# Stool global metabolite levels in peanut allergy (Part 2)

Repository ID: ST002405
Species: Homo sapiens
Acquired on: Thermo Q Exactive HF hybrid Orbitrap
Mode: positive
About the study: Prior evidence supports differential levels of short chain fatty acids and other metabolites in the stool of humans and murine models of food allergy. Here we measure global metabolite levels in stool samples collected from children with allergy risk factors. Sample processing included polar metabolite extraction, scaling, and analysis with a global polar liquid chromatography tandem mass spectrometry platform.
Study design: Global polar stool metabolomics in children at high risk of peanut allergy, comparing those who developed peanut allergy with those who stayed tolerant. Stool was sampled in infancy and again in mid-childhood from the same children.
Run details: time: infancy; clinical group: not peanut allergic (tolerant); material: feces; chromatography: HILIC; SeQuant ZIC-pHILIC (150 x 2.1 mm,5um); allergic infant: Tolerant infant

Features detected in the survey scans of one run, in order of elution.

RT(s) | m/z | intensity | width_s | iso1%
270 | 298.1749 | 2.9e5 | 19 | -
270 | 204.1234 | 2.6e5 | 11 | -
270 | 116.0711 | 2.3e5 | 13 | -
270 | 194.1033 | 1.8e5 | 13 | -
270 | 215.5685 | 1.6e5 | 11 | -
270 | 72.0451 | 1.5e5 | 5 | -
270 | 214.1433 | 1.4e5 | 11 | -
271 | 88.0763 | 5.4e5 | 18 | -
271 | 340.1878 | 5.0e5 | 21 | -
271 | 188.1394 | 3.3e5 | 16 | -
271 | 74.0971 | 1.8e5 | 11 | -
271 | 425.2382 | 1.8e5 | 16 | -
271 | 224.1287 | 1.2e5 | 11 | -
273 | 234.2641 | 7.6e5 | 13 | -
273 | 141.1025 | 6.0e5 | 6 | -
273 | 323.1613 | 4.7e5 | 25 | 15
273 | 281.1488 | 3.8e5 | 6 | -
273 | 206.0853 | 3.5e5 | 5 | -
273 | 213.1236 | 3.3e5 | 19 | -
273 | 167.0817 | 3.2e5 | 18 | -
273 | 204.0692 | 2.5e5 | 11 | -
273 | 326.1085 | 2.1e5 | 10 | -
273 | 245.5962 | 2.0e5 | 8 | -
273 | 192.0691 | 1.9e5 | 18 | -
273 | 213.0987 | 1.8e5 | 8 | -
273 | 325.1753 | 1.8e5 | 14 | -
273 | 190.0866 | 1.4e5 | 13 | -
275 | 235.0503 | 6.4e5 | 9 | -
275 | 382.1508 | 5.4e5 | 31 | -
275 | 243.1341 | 3.7e5 | 26 | -
275 | 229.1553 | 3.7e5 | 18 | -
275 | 186.1127 | 3.5e5 | 28 | -
275 | 211.1080 | 3.1e5 | 21 | -
275 | 251.1507 | 2.6e5 | 6 | -
275 | 200.0918 | 2.5e5 | 18 | -
275 | 339.2022 | 2.4e5 | 6 | -
275 | 201.1233 | 1.9e5 | 27 | -
276 | 235.0809 | 6.4e5 | 25 | -
276 | 382.1477 | 5.8e5 | 38 | -
276 | 228.1347 | 5.3e5 | 21 | -
276 | 171.1131 | 4.3e5 | 13 | -
276 | 230.0990 | 2.1e5 | 19 | -
276 | 90.0919 | 2.0e5 | 7 | -
276 | 256.1178 | 2.0e5 | 8 | -
276 | 269.1741 | 1.7e5 | 19 | -
278 | 144.9824 | 5.0e5 | 22 | -
278 | 230.0849 | 4.9e5 | 17 | -
278 | 769.4048 | 4.8e5 | 25 | 18
278 | 217.1553 | 4.8e5 | 8 | -
278 | 245.1493 | 3.2e5 | 38 | -
278 | 163.1330 | 2.8e5 | 6 | -
278 | 326.1073 | 2.2e5 | 15 | -
278 | 214.1074 | 2.0e5 | 10 | -
278 | 90.0555 | 1.6e5 | 14 | -
279 | 556.2776 | 5.7e5 | 18 | -
279 | 225.1235 | 5.4e5 | 21 | -
279 | 237.1187 | 5.3e5 | 28 | -
279 | 235.1610 | 3.8e5 | 31 | -
279 | 221.0939 | 3.6e5 | 16 | -
279 | 245.5966 | 3.5e5 | 8 | -
279 | 81.0451 | 3.4e5 | 13 | -
279 | 146.9806 | 2.6e5 | 13 | -
279 | 235.0608 | 2.5e5 | 8 | -
279 | 223.1079 | 2.2e5 | 13 | -
279 | 244.1181 | 2.1e5 | 16 | -
279 | 234.6241 | 1.9e5 | 28 | -
279 | 335.1594 | 1.8e5 | 32 | -
279 | 234.5259 | 1.7e5 | 13 | -
281 | 269.1608 | 4.8e5 | 30 | -
281 | 77.7985 | 1.7e5 | 11 | -
282 | 238.1263 | 3.8e5 | 26 | -
282 | 155.0818 | 3.4e5 | 19 | -
282 | 190.1077 | 2.7e5 | 17 | -
282 | 272.1123 | 2.4e5 | 25 | -
282 | 235.1730 | 2.3e5 | 32 | -
282 | 243.0973 | 2.2e5 | 22 | -
282 | 107.8794 | 1.7e5 | 13 | -
282 | 234.8969 | 1.6e5 | 31 | -
282 | 121.7863 | 1.5e5 | 15 | -
282 | 96.2246 | 1.5e5 | 7 | -
282 | 247.1063 | 1.4e5 | 21 | -
284 | 234.2672 | 6.7e5 | 33 | -
284 | 82.0530 | 6.4e5 | 31 | -
284 | 235.9758 | 6.2e5 | 33 | -
284 | 470.2313 | 5.6e5 | 26 | -
284 | 153.0653 | 4.6e5 | 8 | -
284 | 82.0521 | 4.3e5 | 30 | -
284 | 491.2145 | 3.0e5 | 15 | -
284 | 204.1233 | 2.6e5 | 5 | -
284 | 302.1710 | 2.4e5 | 22 | -
284 | 236.1836 | 2.2e5 | 53 | -
286 | 235.1560 | 6.3e5 | 26 | -
286 | 234.9881 | 6.0e5 | 17 | -
286 | 235.1890 | 5.3e5 | 20 | -
286 | 70.0650 | 4.4e5 | 39 | -
286 | 491.2108 | 4.4e5 | 15 | 44
286 | 70.0657 | 3.9e5 | 47 | -
286 | 326.1697 | 2.6e5 | 22 | -
286 | 235.2600 | 2.4e5 | 16 | -
286 | 200.1113 | 2.2e5 | 15 | -
